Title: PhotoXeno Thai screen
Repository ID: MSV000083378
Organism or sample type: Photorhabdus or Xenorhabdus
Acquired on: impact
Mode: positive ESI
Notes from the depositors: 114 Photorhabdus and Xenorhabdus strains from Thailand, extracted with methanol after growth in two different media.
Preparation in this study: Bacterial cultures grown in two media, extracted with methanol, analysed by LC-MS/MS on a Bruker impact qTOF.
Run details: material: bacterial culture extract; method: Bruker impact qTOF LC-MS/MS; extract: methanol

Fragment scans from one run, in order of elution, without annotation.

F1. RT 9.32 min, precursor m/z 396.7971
340.763 (3357); 340.261 (4949); 326.250 (3149); 285.146 (6748); 276.711 (10000); 227.174 (3357); 220.168 (4255); 196.134 (3010); 185.165 (4983); 142.087 (3218)

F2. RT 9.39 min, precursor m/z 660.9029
554.844 (1588); 554.343 (2415); 470.304 (1621); 469.302 (6016); 371.236 (1676); 370.234 (10000); 342.239 (3677); 253.155 (3333); 214.144 (3477); 129.101 (3945)

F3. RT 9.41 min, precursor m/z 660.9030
554.343 (3428); 470.306 (1975); 469.302 (6646); 371.237 (2395); 370.234 (10000); 356.218 (1719); 342.238 (3787); 253.154 (2491); 214.144 (2634); 129.101 (2876)

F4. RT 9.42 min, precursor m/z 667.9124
469.300 (3704); 370.234 (7515); 343.199 (2671); 342.238 (4089); 271.166 (3240); 253.154 (8081); 214.144 (4194); 196.133 (3118); 186.148 (3555); 129.101 (10000)

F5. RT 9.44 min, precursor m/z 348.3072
348.312 (1779); 331.285 (458); 314.260 (188); 291.270 (212); 290.267 (1920); 289.263 (10000); 147.092 (198); 134.083 (510); 133.075 (214); 129.101 (162)

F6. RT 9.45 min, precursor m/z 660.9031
561.853 (1550); 470.306 (1907); 469.302 (6318); 370.232 (3267); 357.222 (1581); 356.217 (10000); 328.222 (4043); 239.139 (3669); 200.128 (2108); 129.101 (3726)

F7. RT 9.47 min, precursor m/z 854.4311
854.437 (2561); 742.352 (123); 741.358 (157); 439.200 (645); 438.262 (186); 438.197 (2571); 437.303 (145); 437.194 (10000); 303.122 (280); 116.070 (106)

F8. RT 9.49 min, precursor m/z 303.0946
303.099 (5073); 222.096 (2673); 221.093 (10000); 220.088 (8379); 205.098 (2793); 204.089 (3665); 193.096 (9912); 192.090 (9189); 191.085 (3333); 129.101 (3242)

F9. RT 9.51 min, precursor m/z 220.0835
203.085 (126); 202.077 (132); 193.096 (455); 192.091 (3228); 191.086 (10000); 190.077 (1364); 189.070 (1750); 166.074 (154); 165.070 (1003); 115.053 (269)

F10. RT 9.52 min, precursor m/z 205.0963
203.085 (10000); 202.078 (9585); 191.081 (926); 190.077 (4663); 189.070 (3833); 178.078 (2759); 165.070 (1478); 155.060 (5264); 128.061 (2625); 127.053 (4087)

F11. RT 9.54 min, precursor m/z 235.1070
221.092 (1421); 220.088 (8818); 219.080 (2551); 204.091 (2401); 203.084 (6460); 202.078 (10000); 192.092 (3645); 191.085 (7192); 190.078 (1025); 115.053 (1170)

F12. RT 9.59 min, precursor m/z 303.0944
236.118 (1010); 222.097 (1267); 221.092 (10000); 220.090 (2476); 204.092 (1703); 203.084 (1307); 193.096 (4514); 192.091 (1802); 191.088 (1881); 129.101 (1941)

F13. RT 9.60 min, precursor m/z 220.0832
203.085 (143); 202.078 (154); 193.096 (450); 192.092 (3401); 191.085 (10000); 190.077 (1034); 189.070 (1238); 165.070 (943); 115.053 (251)

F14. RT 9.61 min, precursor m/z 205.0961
203.085 (10000); 202.078 (8491); 191.081 (1105); 190.078 (5386); 189.070 (2944); 178.078 (2297); 165.070 (1174); 155.060 (4609); 128.060 (2620); 127.053 (3914)

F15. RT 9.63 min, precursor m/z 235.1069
221.091 (1522); 220.088 (10000); 219.079 (1327); 204.090 (1854); 203.084 (5977); 202.078 (9424); 192.092 (5869); 191.086 (6304); 165.069 (1208); 115.053 (2305)

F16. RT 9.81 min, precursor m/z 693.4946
691.398 (2266); 690.906 (4385); 690.400 (9609); 689.901 (10000); 437.194 (2573); 365.247 (1544); 364.246 (7759); 352.244 (4316); 187.107 (2803); 129.101 (1360)

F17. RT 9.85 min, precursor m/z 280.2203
235.112 (881); 221.092 (1887); 220.088 (10000); 205.100 (1642); 204.092 (1387); 203.085 (2847); 202.077 (1871); 193.097 (1531); 192.093 (9712); 191.085 (5605)

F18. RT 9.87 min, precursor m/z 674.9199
568.358 (3582); 483.318 (5269); 384.249 (2642); 371.237 (1963); 370.234 (10000); 342.239 (3188); 326.244 (2517); 267.171 (2659); 253.154 (2666); 214.144 (2126)

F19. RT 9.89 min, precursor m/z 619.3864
512.824 (3503); 512.328 (4314); 483.320 (3503); 383.256 (3806); 370.234 (7207); 365.245 (3452); 364.246 (10000); 342.239 (3757); 292.222 (3250); 129.101 (5024)

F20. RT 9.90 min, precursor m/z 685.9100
685.916 (10000); 579.852 (3154); 579.350 (3188); 483.316 (3479); 384.249 (4629); 370.232 (4045); 356.253 (2961); 267.169 (5552); 253.155 (4045); 214.145 (3770)

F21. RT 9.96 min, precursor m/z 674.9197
568.358 (2659); 497.333 (3479); 483.317 (2385); 385.252 (2439); 384.250 (10000); 370.234 (2927); 356.254 (3779); 285.180 (5273); 267.170 (8989); 143.117 (2230)

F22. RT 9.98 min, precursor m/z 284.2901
221.091 (2083); 220.088 (10000); 219.081 (872); 205.101 (1234); 204.093 (1642); 203.085 (3040); 202.077 (1536); 193.097 (1501); 192.093 (9653); 191.086 (5942)

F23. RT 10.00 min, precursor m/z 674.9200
568.860 (2249); 568.357 (3879); 497.333 (4421); 483.317 (3271); 384.249 (10000); 370.234 (3752); 356.255 (3105); 285.181 (5054); 267.170 (8447); 214.144 (2852)

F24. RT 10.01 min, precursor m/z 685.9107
685.912 (3098); 384.249 (4980); 338.247 (1980); 285.181 (3748); 267.170 (10000); 214.143 (3408); 196.134 (4729); 186.149 (2524); 171.113 (1893); 143.117 (2632)

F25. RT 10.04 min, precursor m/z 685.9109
685.909 (3376); 384.250 (5293); 340.260 (3071); 338.243 (6436); 326.246 (3203); 285.181 (5229); 267.170 (10000); 227.175 (4424); 214.145 (3877); 196.133 (6035)

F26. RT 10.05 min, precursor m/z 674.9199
568.358 (2798); 498.335 (1818); 497.333 (5044); 385.253 (2402); 384.249 (10000); 370.233 (3713); 356.254 (3218); 285.181 (4319); 267.170 (7349); 214.144 (1917)

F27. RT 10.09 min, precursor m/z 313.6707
305.190 (2908); 304.689 (9897); 296.184 (2241); 295.682 (10000); 267.146 (2600); 258.141 (1370); 253.129 (2651); 248.144 (2139); 244.125 (2087); 230.137 (2036)

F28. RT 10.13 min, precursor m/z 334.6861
331.209 (3726); 313.695 (7515); 312.678 (3726); 304.691 (3975); 295.683 (10000); 267.148 (3665); 213.161 (3291); 185.164 (5405); 147.113 (4348); 129.101 (6831)

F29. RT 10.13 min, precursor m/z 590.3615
374.243 (4241); 326.244 (2908); 262.162 (2542); 261.160 (10000); 233.165 (6982); 227.175 (4807); 213.160 (8438); 199.180 (2812); 185.164 (7275); 120.080 (7588)

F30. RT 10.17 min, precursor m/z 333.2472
331.188 (3157); 330.686 (5342); 322.180 (1791); 321.682 (10000); 313.175 (2386); 312.676 (5889); 304.172 (1954); 303.670 (3647); 256.135 (2310); 205.092 (3127)

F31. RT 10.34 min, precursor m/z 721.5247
441.298 (1212); 380.268 (543); 379.263 (2900); 378.262 (10000); 368.268 (330); 367.267 (1598); 366.261 (9712); 306.242 (416); 265.180 (556); 253.176 (330)

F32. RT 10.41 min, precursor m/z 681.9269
575.365 (1910); 498.335 (1683); 497.332 (4436); 385.252 (2078); 384.249 (10000); 356.254 (2891); 285.181 (4651); 268.173 (2018); 267.171 (6211); 186.149 (2156)

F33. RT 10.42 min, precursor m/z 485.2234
485.228 (10000); 445.259 (2449); 445.231 (2925); 397.177 (1666); 349.139 (3911); 341.110 (4966); 326.244 (2075); 250.249 (1837); 132.104 (1769); 129.101 (1735)

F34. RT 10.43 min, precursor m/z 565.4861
517.871 (217); 371.249 (303); 370.244 (286); 349.145 (238); 295.244 (1482); 294.240 (10000); 227.180 (221); 219.082 (230); 213.162 (199); 197.129 (299)

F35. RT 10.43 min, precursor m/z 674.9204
568.860 (724); 568.359 (1185); 497.332 (2407); 385.252 (1047); 384.249 (4585); 356.254 (1648); 350.145 (1732); 349.141 (10000); 285.181 (1809); 267.170 (4119)

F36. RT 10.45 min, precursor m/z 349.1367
226.093 (8625); 220.085 (8108); 215.086 (6033); 213.242 (5862); 212.238 (8967); 153.024 (7071); 132.101 (10000); 129.102 (5862); 119.084 (7933); 115.052 (9309)

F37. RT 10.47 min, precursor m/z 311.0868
294.316 (10000); 253.921 (1765); 217.094 (1617); 191.085 (1765); 175.035 (1569); 170.049 (1863); 165.161 (1471); 155.954 (1569); 105.032 (1471); 100.110 (1666)

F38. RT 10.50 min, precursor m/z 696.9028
696.906 (6963); 694.401 (6099); 693.904 (8022); 384.245 (2954); 356.279 (7261); 338.268 (2250); 267.169 (3389); 196.133 (2927); 132.101 (10000); 129.100 (2466)

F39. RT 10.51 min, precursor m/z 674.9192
497.334 (5005); 483.318 (2839); 439.325 (3792); 390.261 (4958); 384.250 (10000); 370.235 (2634); 356.253 (2864); 326.244 (6460); 285.180 (3467); 267.170 (9556)

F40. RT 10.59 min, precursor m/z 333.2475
326.245 (6445); 252.878 (4712); 241.135 (4958); 185.165 (10000); 154.946 (7192); 152.952 (7935); 147.114 (5537); 129.102 (5786); 112.075 (4546); 101.948 (5122)

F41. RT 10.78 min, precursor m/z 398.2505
395.279 (854); 394.279 (919); 343.335 (737); 343.310 (1720); 326.241 (2031); 321.257 (2070); 320.255 (10000); 227.174 (854); 100.110 (2043); 95.082 (737)

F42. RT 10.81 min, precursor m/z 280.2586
238.252 (2869); 221.092 (2446); 220.088 (6704); 203.085 (2756); 202.078 (2100); 192.093 (8081); 191.086 (5327); 149.023 (10000); 109.100 (2295); 95.084 (6255)

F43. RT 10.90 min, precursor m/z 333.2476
317.267 (2512); 316.263 (9390); 276.704 (816); 275.256 (2747); 274.252 (10000); 260.197 (984); 152.952 (803); 147.112 (1024); 129.102 (1826); 114.090 (855)

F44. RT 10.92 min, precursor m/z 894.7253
665.493 (622); 553.414 (610); 552.411 (1877); 440.331 (1322); 439.327 (5068); 327.247 (1685); 326.244 (10000); 213.160 (1306); 196.133 (1436); 185.164 (456)

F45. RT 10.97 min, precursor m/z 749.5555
394.282 (273); 393.280 (2209); 392.276 (10000); 382.283 (168); 381.280 (1345); 380.276 (6768); 279.193 (221); 267.193 (163)

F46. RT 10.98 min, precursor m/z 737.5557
382.282 (316); 381.280 (2085); 380.276 (10000); 371.298 (1045); 370.294 (5054); 353.288 (290); 352.284 (1236); 324.289 (1045); 267.193 (238); 132.101 (3176)

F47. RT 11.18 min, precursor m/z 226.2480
226.252 (10000); 192.098 (2629); 181.094 (3660); 147.924 (2474); 128.959 (2578); 126.967 (2629); 125.070 (2371); 115.054 (2217); 97.099 (2474); 95.084 (3042)

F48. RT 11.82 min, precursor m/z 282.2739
240.269 (1965); 221.091 (1109); 220.088 (10000); 205.102 (1625); 203.085 (2480); 193.096 (1459); 192.094 (8804); 191.084 (4834); 180.081 (2130); 105.031 (1799)

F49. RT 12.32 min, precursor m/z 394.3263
252.918 (2009); 251.036 (1578); 250.889 (1627); 176.042 (1675); 175.033 (4307); 151.147 (1483); 150.025 (1483); 149.021 (2296); 133.089 (2009); 132.101 (10000)

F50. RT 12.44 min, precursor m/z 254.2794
254.281 (10000); 213.243 (3064); 190.927 (3333); 178.997 (3242); 172.860 (3513); 167.072 (7476); 116.105 (2974); 115.964 (4504); 105.068 (2974); 102.089 (6035)

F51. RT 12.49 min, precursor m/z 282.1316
252.126 (10000); 243.121 (1438); 231.120 (2230); 229.122 (2086); 223.120 (1678); 222.115 (6216); 215.107 (2749); 214.099 (2135); 207.092 (2632); 200.085 (1193)

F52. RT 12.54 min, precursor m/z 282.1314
252.126 (10000); 243.121 (1389); 231.121 (1840); 229.123 (2834); 223.121 (1644); 222.115 (6582); 215.107 (2737); 214.100 (1578); 207.092 (1749); 192.092 (1110)

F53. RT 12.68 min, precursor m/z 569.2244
569.229 (10000); 565.261 (167); 530.035 (128); 371.205 (128); 352.987 (182); 318.125 (116); 228.120 (155); 226.952 (124); 175.033 (287); 158.965 (256)

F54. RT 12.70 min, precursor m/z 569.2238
569.230 (10000); 347.789 (116); 252.869 (159); 226.951 (335); 184.891 (267); 182.036 (138); 175.036 (421); 161.135 (116); 158.966 (176); 133.088 (120)

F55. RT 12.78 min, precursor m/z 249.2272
221.201 (216); 135.090 (463); 122.081 (391); 121.076 (842); 120.080 (247); 109.075 (406); 108.066 (1480); 107.060 (1795); 96.063 (774); 95.059 (10000)

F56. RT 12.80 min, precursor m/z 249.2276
149.107 (211); 136.097 (259); 123.090 (385); 122.082 (312); 121.075 (501); 109.076 (307); 108.067 (926); 107.059 (1902); 96.063 (605); 95.059 (10000)

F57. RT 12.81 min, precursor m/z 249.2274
247.219 (165); 221.200 (171); 135.091 (171); 122.084 (415); 121.074 (742); 109.071 (263); 108.067 (1081); 107.059 (1421); 96.062 (618); 95.059 (10000)

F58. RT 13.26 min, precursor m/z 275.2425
248.237 (1035); 163.124 (880); 149.106 (1100); 135.091 (3728); 122.083 (3152); 121.076 (2566); 108.067 (1001); 107.059 (2030); 96.066 (1543); 95.059 (10000)

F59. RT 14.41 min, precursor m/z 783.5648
415.273 (236); 414.269 (1331); 413.266 (5688); 395.303 (306); 394.300 (2144); 393.297 (10000); 301.141 (411); 281.172 (113); 189.016 (103)

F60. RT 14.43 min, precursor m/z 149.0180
136.105 (1616); 135.104 (10000); 134.096 (2761); 133.957 (1381); 131.958 (1179); 122.081 (943); 121.029 (4309); 120.080 (977); 107.084 (1246); 106.064 (2559)

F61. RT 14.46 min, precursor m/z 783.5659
415.270 (336); 414.269 (1328); 413.266 (5820); 395.303 (306); 394.301 (2153); 393.297 (10000); 301.141 (456); 175.035 (142)

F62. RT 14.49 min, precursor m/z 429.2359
427.248 (3074); 226.951 (6113); 197.013 (1342); 194.995 (2920); 180.980 (2869); 180.003 (1069); 179.001 (6128); 175.034 (1376); 164.986 (3057); 158.964 (10000)

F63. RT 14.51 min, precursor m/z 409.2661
407.259 (414); 302.148 (504); 301.142 (10000); 189.014 (2089); 185.892 (394); 175.059 (404); 175.034 (1857); 171.005 (1241); 136.004 (494); 135.002 (1120)
